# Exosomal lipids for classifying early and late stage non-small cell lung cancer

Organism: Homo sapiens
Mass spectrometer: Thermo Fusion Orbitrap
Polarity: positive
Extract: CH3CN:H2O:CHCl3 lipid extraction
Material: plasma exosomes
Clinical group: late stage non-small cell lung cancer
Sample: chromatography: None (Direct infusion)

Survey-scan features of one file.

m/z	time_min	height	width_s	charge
314.342	6.30	1.3e5	43	-
295.190	6.39	2.1e5	226	-
664.603	6.39	1.5e5	118	-
694.465	6.48	1.6e5	167	-
880.832	6.48	1.5e5	108	-
265.180	6.48	1.4e5	38	-
529.414	6.48	1.3e5	54	-
246.206	6.48	1.2e5	43	-
193.159	6.57	1.6e5	92	-
280.097	6.57	1.6e5	210	-
303.193	6.57	1.4e5	59	-
340.285	6.57	1.3e5	32	-
311.222	6.66	1.3e5	43	-
744.590	6.66	1.3e5	32	-
883.765	6.66	1.2e5	140	-
503.324	6.75	3.8e5	48	-
967.880	6.75	1.4e5	129	-
638.572	6.75	1.1e5	97	-
249.185	6.84	4.1e5	75	-
761.588	6.93	1.2e6	48	-
905.757	6.93	5.9e5	86	-
907.772	6.93	3.9e5	38	-
836.616	6.93	2.1e5	129	1
766.580	6.93	2.0e5	59	-
811.669	6.93	1.6e5	118	-
228.232	6.93	1.3e5	65	-
788.724	7.02	1.3e5	91	-
227.164	7.02	1.2e5	38	-
173.449	7.11	3.9e5	48	-
538.539	7.11	1.6e5	178	-
464.143	7.11	1.5e5	210	-
512.504	7.11	1.5e5	167	-
701.559	7.11	1.4e5	145	-
431.247	7.20	1.6e5	231	-
701.410	7.20	1.5e5	113	-
925.805	7.29	1.5e5	86	-
359.204	7.29	1.4e5	59	-
766.579	7.38	2.0e5	27	-
1195.821	7.38	1.2e5	86	-
704.629	7.47	1.5e5	70	-
